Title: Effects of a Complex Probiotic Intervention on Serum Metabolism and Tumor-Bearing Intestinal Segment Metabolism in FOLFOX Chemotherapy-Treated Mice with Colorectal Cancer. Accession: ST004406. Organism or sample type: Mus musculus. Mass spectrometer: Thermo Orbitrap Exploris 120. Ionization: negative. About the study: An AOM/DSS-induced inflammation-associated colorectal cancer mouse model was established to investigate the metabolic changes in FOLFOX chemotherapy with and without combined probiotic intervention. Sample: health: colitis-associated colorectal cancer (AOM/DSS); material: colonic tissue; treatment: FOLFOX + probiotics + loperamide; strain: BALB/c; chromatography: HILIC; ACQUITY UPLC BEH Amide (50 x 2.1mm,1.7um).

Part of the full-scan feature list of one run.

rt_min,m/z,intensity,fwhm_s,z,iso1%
3.69,496.095,1.9e5,3,-,-
3.69,552.153,1.4e5,3,-,-
3.69,218.139,1.3e5,3,-,-
3.70,398.118,1.5e6,3,1,13
3.70,480.121,1.1e6,3,1,17
3.70,253.008,1.1e6,3,-,-
3.70,319.090,7.6e5,3,-,-
3.70,573.217,6.7e5,3,-,-
3.70,171.006,6.2e5,3,-,-
3.70,253.049,3.6e5,3,-,-
3.70,399.003,3.4e5,3,-,-
3.70,562.124,3.3e5,3,-,-
3.70,420.100,3.1e5,3,-,-
3.70,402.163,2.9e5,3,-,-
3.70,388.147,2.9e5,3,-,-
3.70,414.092,2.7e5,3,-,-
3.70,245.088,2.7e5,3,-,-
3.70,317.001,2.4e5,3,-,-
3.70,274.990,2.4e5,3,-,-
3.70,338.097,2.3e5,3,-,-
3.70,400.097,2.2e5,3,-,-
3.70,197.021,1.8e5,3,-,-
3.70,502.102,1.7e5,3,-,-
3.70,470.150,1.5e5,3,-,-
3.70,152.995,1.4e5,3,-,-
3.70,436.074,1.3e5,3,-,-
3.71,345.094,5.7e5,3,-,-
3.71,114.019,3.7e5,6,-,-
3.71,180.054,3.5e5,3,-,-
3.71,302.100,3.2e5,3,-,-
3.71,131.082,2.3e5,3,-,-
3.71,156.004,1.5e5,37,-,-
3.71,239.039,1.4e5,4,-,-
3.72,324.092,1.2e6,4,1,11
3.72,85.029,3.3e5,3,-,-
3.72,130.050,3.2e5,4,-,-
3.72,259.018,2.7e5,6,-,-
3.74,231.061,1.1e6,3,-,-
3.74,403.147,7.1e5,2,-,-
3.74,275.087,5.1e5,3,-,-
3.74,296.050,3.9e5,5,-,-
3.74,311.073,2.3e5,2,-,-
3.74,471.150,2.2e5,3,-,-
3.74,251.003,2.1e5,3,-,-
3.74,239.033,2.0e5,3,-,-
3.74,572.181,1.9e5,2,-,-
3.74,594.164,1.9e5,2,-,-
3.74,156.030,1.6e5,3,-,-
3.74,314.096,1.6e5,5,-,-
3.75,134.049,1.5e6,3,-,-
3.75,405.064,1.3e6,3,1,20
3.75,107.066,1.2e6,3,-,-
3.75,574.099,1.2e6,3,-,-
3.75,191.019,1.2e6,4,-,-
3.75,506.097,1.1e6,3,1,17
3.75,230.066,1.0e6,3,1,12
3.75,451.084,9.9e5,2,-,-
3.75,552.117,8.4e5,3,-,-
3.75,580.113,8.1e5,3,-,-
3.75,562.089,7.8e5,3,-,-
3.75,166.014,7.6e5,5,-,-
3.75,558.131,7.6e5,3,-,-
3.75,217.046,7.0e5,3,-,-
3.75,399.056,6.2e5,2,-,-
3.75,411.078,5.8e5,3,-,-
3.75,484.115,5.0e5,3,-,-
3.75,293.098,4.9e5,3,-,-
3.75,135.980,4.5e5,3,-,-
3.75,299.025,4.5e5,3,-,-
3.75,596.083,4.4e5,3,1,22
3.75,590.073,4.0e5,3,1,30
3.75,147.042,3.9e5,3,-,-
3.75,320.090,3.9e5,3,-,-
3.75,305.044,3.8e5,4,-,-
3.75,361.100,3.5e5,2,-,-
3.75,568.090,3.4e5,3,-,-
3.75,743.134,3.0e5,3,-,-
3.75,380.058,3.0e5,4,-,-
3.75,244.056,2.9e5,3,-,-
3.75,602.095,2.8e5,2,-,-
3.75,749.147,2.8e5,3,-,-
3.75,765.117,2.7e5,3,-,-
3.75,421.038,2.6e5,3,-,-
3.75,122.024,2.6e5,4,-,-
3.75,270.047,2.5e5,2,-,-
3.75,181.985,2.3e5,3,-,-
3.75,771.130,2.2e5,3,-,-
3.75,78.959,2.1e5,3,-,-
3.75,336.049,2.0e5,4,-,-
3.75,787.100,1.9e5,3,-,-
3.75,82.954,1.6e5,9,-,-
3.75,316.054,1.6e5,6,-,-
3.75,165.005,1.4e5,3,-,-
3.75,273.071,1.3e5,3,-,-
3.76,331.054,1.3e6,3,1,12
3.76,353.036,1.2e6,4,1,13
3.76,512.111,1.1e6,4,1,13
3.76,528.081,9.8e5,4,1,16
3.76,534.093,9.0e5,4,1,15
3.76,349.089,7.9e5,4,-,-
3.76,304.060,7.3e5,4,1,13
3.76,243.061,7.0e5,3,-,-
3.76,490.129,5.9e5,3,-,-
3.76,299.112,5.3e5,3,-,-
3.76,488.160,5.2e5,3,1,20
3.76,518.124,5.1e5,3,-,-
3.76,522.071,4.7e5,4,-,-
3.76,703.128,4.5e5,3,1,15
3.76,544.053,4.3e5,3,-,-
3.76,697.115,4.1e5,3,1,20
3.76,540.106,4.1e5,3,-,-
3.76,245.970,4.0e5,3,-,-
3.76,719.099,3.6e5,3,-,-
3.76,725.111,3.2e5,3,-,-
3.76,496.143,2.9e5,3,-,-
3.76,681.144,2.9e5,3,-,-
3.76,136.964,2.9e5,7,-,-
3.76,556.077,2.8e5,4,-,-
3.76,371.071,2.7e5,5,-,-
3.76,500.089,2.5e5,3,-,-
3.76,209.029,2.5e5,3,-,-
3.76,183.970,2.4e5,3,-,-
3.76,709.141,2.4e5,3,-,-
3.76,675.131,2.2e5,3,-,-
3.76,494.174,2.1e5,3,-,-
3.76,713.087,2.0e5,3,-,-
3.76,251.984,1.9e5,3,-,-
3.76,687.158,1.9e5,3,-,-
3.76,741.081,1.9e5,3,-,-
3.76,326.104,1.6e5,3,-,-
3.76,297.057,1.5e5,3,-,-
3.76,691.104,1.5e5,3,-,-
3.76,142.025,1.4e5,34,-,-
3.76,731.123,1.3e5,3,-,-
3.77,365.057,1.4e6,4,1,7
3.77,228.048,8.6e5,5,-,-
3.77,375.017,6.8e5,5,-,-
3.77,160.024,6.1e5,4,-,-
3.77,253.004,5.5e5,5,-,-
3.77,381.031,5.1e5,5,-,-
3.77,550.065,4.9e5,4,1,14
3.77,288.119,4.8e5,3,-,-
3.77,234.062,4.1e5,5,-,-
3.77,422.039,3.7e5,4,-,-
3.77,428.053,2.7e5,4,-,-
3.77,197.067,2.6e5,2,-,-
3.77,444.023,2.0e5,5,-,-
3.77,300.081,2.0e5,9,-,-
3.77,438.013,1.8e5,3,-,-
3.77,184.001,1.8e5,5,-,-
3.77,450.035,1.8e5,4,-,-
3.77,268.978,1.6e5,5,-,-
3.77,209.040,1.6e5,3,-,-
3.77,566.037,1.5e5,3,-,-
3.77,735.070,1.4e5,3,-,-
3.77,246.996,1.3e5,5,-,-
3.78,237.036,1.3e6,5,-,-
3.78,256.044,7.0e5,6,-,-
3.78,266.004,6.9e5,5,-,-
3.78,404.103,4.1e5,4,-,-
3.78,272.017,3.5e5,5,-,-
3.78,348.007,2.1e5,5,-,-
3.78,228.036,1.8e5,5,-,-
3.78,441.049,1.6e5,3,-,-
3.78,457.021,1.5e5,5,-,-
3.79,332.033,4.7e5,4,-,-
3.79,217.082,2.8e5,2,-,-
3.79,247.093,2.5e5,4,-,-
3.79,492.082,2.2e5,3,-,-
3.79,414.036,1.9e5,3,-,-
3.79,338.047,1.9e5,5,-,-
3.79,498.095,1.7e5,3,-,-
3.80,307.078,8.8e5,3,-,-
3.80,323.046,8.3e5,3,-,-
3.80,345.028,4.9e5,4,-,-
3.80,329.060,3.5e5,3,-,-
3.80,361.002,3.0e5,4,-,-
3.80,339.020,2.8e5,3,-,-
3.80,351.042,2.1e5,3,-,-
3.80,317.039,2.0e5,3,-,-
3.80,302.109,2.0e5,3,-,-
3.80,408.023,1.5e5,3,-,-
3.80,274.176,1.5e5,3,-,-
3.80,430.008,1.3e5,4,-,-
3.81,203.030,4.8e5,3,-,-
3.81,303.023,3.2e5,4,-,-
3.81,314.964,2.5e5,3,-,-
3.81,442.068,2.2e5,3,-,-
3.81,372.026,1.9e5,5,-,-
3.81,456.083,1.8e5,3,-,-
3.81,478.066,1.7e5,3,-,-
3.81,500.048,1.6e5,3,-,-
3.81,327.000,1.5e5,3,-,-
3.81,522.032,1.4e5,3,-,-
3.82,236.987,1.5e6,3,-,-
3.82,309.030,7.2e5,5,-,-
3.82,356.991,6.7e5,3,-,-
3.82,214.033,5.4e5,6,1,7
3.82,154.012,5.4e5,7,-,-
3.82,331.012,5.2e5,5,-,-
3.82,288.033,4.0e5,4,1,11
3.82,374.977,3.9e5,3,-,-
3.82,235.991,3.7e5,3,-,-
3.82,71.013,3.6e5,5,-,-
3.82,346.986,2.8e5,5,-,-
3.82,508.014,2.7e5,3,-,-
3.82,376.974,2.6e5,3,-,-
3.82,325.005,2.5e5,5,-,-
3.82,378.973,1.8e5,3,-,-
3.82,403.193,1.6e5,3,-,-
3.82,275.020,1.5e5,3,-,-
3.84,251.988,7.2e5,8,-,-
3.84,217.991,4.9e5,8,-,-
3.84,333.991,3.1e5,8,-,-
3.84,238.989,3.1e5,7,-,-
3.84,400.020,2.1e5,8,-,-
3.84,214.020,1.9e5,8,-,-
3.84,320.992,1.4e5,8,-,-
3.85,318.017,5.8e5,8,1,10
3.85,246.980,1.6e5,12,-,-
3.85,415.993,1.6e5,8,-,-
3.86,256.129,1.7e5,3,-,-
3.86,160.061,1.4e5,4,-,-
3.87,217.082,4.0e5,3,-,-
3.87,359.167,3.0e5,3,-,-
3.87,244.007,1.4e5,8,-,-
3.87,202.026,1.3e5,13,-,-
3.88,306.075,7.9e5,11,-,-
3.88,264.108,2.9e5,3,-,-
3.88,305.022,2.9e5,12,-,-
3.88,328.057,2.1e5,10,-,-
3.88,387.025,1.8e5,10,1,20
3.88,181.009,1.7e5,13,-,-
3.88,216.023,1.5e5,10,-,-
3.88,381.007,1.5e5,10,-,-
3.88,345.014,1.4e5,11,-,-
3.89,346.055,1.1e6,5,1,12
3.89,236.004,4.3e5,13,-,-
3.89,198.017,2.6e5,4,-,-
3.89,428.058,2.0e5,4,-,-
3.89,359.131,1.5e5,3,-,-
3.90,223.019,3.4e5,13,-,-
3.90,240.870,2.2e5,5,-,-
3.90,237.870,1.4e5,7,-,-
3.90,238.869,1.3e5,7,-,-
3.92,201.025,1.1e6,14,-,-
3.92,233.077,4.2e5,4,-,-
3.92,308.055,3.1e5,3,-,-
3.92,243.098,2.8e5,3,-,-
3.92,239.039,1.9e5,8,-,-
3.92,365.030,1.8e5,10,1,26
3.93,226.995,1.5e6,5,1,5
3.93,274.104,3.6e5,3,-,-
3.93,258.156,3.0e5,5,-,-
3.93,321.129,2.5e5,4,-,-
3.93,308.998,2.3e5,4,-,-
3.93,258.037,2.0e5,4,-,-
3.93,203.022,1.6e5,14,-,-
3.93,272.088,1.5e5,5,-,-
3.93,283.104,1.5e5,6,-,-
3.94,307.114,7.1e5,4,1,11
3.94,219.061,5.1e5,3,-,-
3.94,239.114,3.9e5,4,-,-
3.94,323.027,3.4e5,4,-,-
3.94,260.088,3.0e5,4,-,-
3.94,262.954,2.0e5,12,-,-
3.94,299.005,2.0e5,11,-,-
3.94,202.035,1.9e5,3,-,-
3.95,321.086,1.5e6,4,1,10
3.95,353.076,6.5e5,3,1,10
3.95,143.991,4.4e5,10,-,-
3.95,343.068,3.9e5,4,-,-
3.95,560.139,2.4e5,3,-,-
3.95,172.957,2.3e5,9,-,-
3.95,375.058,2.0e5,3,-,-
3.95,320.055,1.6e5,3,-,-
3.96,257.006,8.0e5,5,1,8
3.96,217.002,7.8e5,9,1,8
3.96,96.969,3.5e5,15,-,-
3.96,278.000,2.3e5,8,-,-
3.96,313.930,2.2e5,6,-,-
3.96,229.082,2.0e5,4,-,-
3.96,173.965,1.8e5,8,-,-
3.96,154.947,1.6e5,10,-,-
3.96,339.009,1.4e5,4,-,-
3.96,101.980,1.3e5,8,-,-
3.97,203.067,1.3e6,3,-,-
3.97,194.905,7.1e5,10,-,-
3.97,210.972,7.0e5,8,-,-
3.97,246.072,4.3e5,3,-,-
3.97,225.049,1.8e5,3,-,-
3.97,132.995,1.6e5,8,-,-
3.99,324.962,1.5e6,2,1,4
3.99,270.938,1.1e6,3,-,-
3.99,200.944,7.7e5,4,-,-
3.99,238.890,5.6e5,2,-,-
3.99,419.053,3.8e5,3,-,-
3.99,282.974,2.9e5,4,-,-
3.99,130.014,1.8e5,4,-,-
3.99,174.004,1.3e5,4,-,-
4.01,236.883,1.2e6,3,-,-
4.01,97.959,1.0e6,4,-,-
4.01,314.863,9.7e5,4,-,-
4.01,218.904,9.1e5,4,-,-
4.01,259.838,9.0e5,4,-,-
4.01,254.893,8.9e5,4,-,-
4.01,434.826,8.6e5,4,-,-
4.01,330.850,7.0e5,4,-,-
4.01,412.843,5.6e5,3,-,-
4.01,330.840,5.5e5,4,-,-
4.01,198.918,4.0e5,4,-,-
4.01,316.871,3.0e5,3,-,-
4.01,198.927,2.9e5,4,-,-
4.01,179.882,2.3e5,4,-,-
4.01,220.938,2.1e5,4,-,-
4.01,217.908,1.8e5,4,-,-
4.01,218.913,1.8e5,4,-,-
4.01,238.879,1.7e5,4,-,-
4.02,450.799,7.1e5,4,-,-
4.02,563.121,3.7e5,4,-,-
4.02,661.088,3.6e5,3,-,-
4.02,570.747,3.5e5,4,-,-
4.02,354.827,3.0e5,4,-,-
4.02,234.879,2.6e5,4,-,-
4.02,434.810,2.4e5,4,-,-
4.03,456.806,1.5e6,4,-,-
4.03,472.780,1.4e6,4,-,-
4.03,592.729,5.6e5,4,-,-
4.03,196.885,5.0e5,4,-,-
4.03,488.754,3.7e5,4,-,-
4.03,576.755,3.5e5,4,-,-
4.03,474.776,3.3e5,4,-,-
4.03,156.926,3.1e5,4,-,-
4.03,458.802,3.1e5,4,-,-
4.03,554.775,2.7e5,3,-,-
4.03,368.805,2.2e5,4,-,-
4.03,608.703,1.8e5,4,-,-
4.03,594.726,1.6e5,4,-,-
4.03,712.678,1.4e5,4,-,-
4.05,288.986,5.8e5,2,-,-
4.05,200.944,5.8e5,4,-,-
4.05,251.958,5.5e5,2,-,-
4.05,606.072,4.8e5,3,-,-
4.05,238.890,4.2e5,3,-,-
4.05,178.962,3.3e5,4,-,-
4.05,118.942,2.9e5,6,-,-
4.05,218.943,2.9e5,5,-,-
4.05,288.887,2.8e5,2,-,-
4.05,260.872,2.4e5,2,-,-
4.05,253.914,2.2e5,3,-,-
4.05,404.044,2.1e5,7,-,-
4.05,276.846,2.1e5,3,-,-
4.05,314.945,2.0e5,3,-,-
4.05,251.979,1.7e5,3,-,-
4.05,178.950,1.7e5,6,-,-
4.06,270.938,9.8e5,20,-,-
4.06,226.995,7.8e5,3,-,-
4.06,337.033,6.0e5,3,-,-
4.06,313.003,5.7e5,25,-,-
4.06,257.006,5.4e5,13,-,-
4.06,196.894,3.8e5,3,-,-
4.06,210.910,3.7e5,3,-,-
4.06,424.047,3.6e5,3,-,-
4.06,181.937,3.2e5,3,-,-
4.06,314.964,2.8e5,6,-,-
4.06,312.854,2.7e5,3,-,-
4.06,269.942,2.7e5,23,-,-
4.06,177.003,2.5e5,6,-,-
4.06,282.946,2.2e5,4,-,-
4.06,242.936,2.2e5,3,-,-
4.06,216.918,2.2e5,9,-,-
4.06,350.882,2.2e5,3,-,-
4.06,188.962,2.2e5,6,-,-
4.06,230.934,2.2e5,3,-,-
4.06,444.021,2.1e5,3,-,-
4.06,189.051,2.0e5,3,-,-
4.06,310.853,2.0e5,3,-,-
4.06,200.980,1.9e5,4,-,-
4.06,298.921,1.8e5,3,-,-
4.06,208.937,1.8e5,3,-,-
4.06,243.986,1.7e5,3,-,-
4.06,306.856,1.5e5,4,-,-
4.06,274.103,1.3e5,4,-,-
4.07,132.030,1.3e6,13,1,5
4.07,153.991,7.9e5,4,-,-
4.07,236.987,3.9e5,15,-,-
4.07,192.987,2.8e5,6,-,-
4.07,243.061,2.0e5,2,-,-
4.07,266.939,1.9e5,5,-,-
4.08,346.054,1.1e6,6,1,10
4.08,266.052,5.3e5,3,-,-
4.08,99.006,4.0e5,24,-,-
4.08,290.098,2.9e5,3,-,-
4.08,260.088,1.6e5,6,-,-
4.08,428.058,1.4e5,4,-,-
4.08,256.045,1.4e5,3,-,-
4.09,325.034,1.5e6,3,-,-
4.09,274.056,1.0e6,3,1,11
4.09,287.016,7.6e5,6,1,8
4.09,258.985,6.3e5,6,1,8
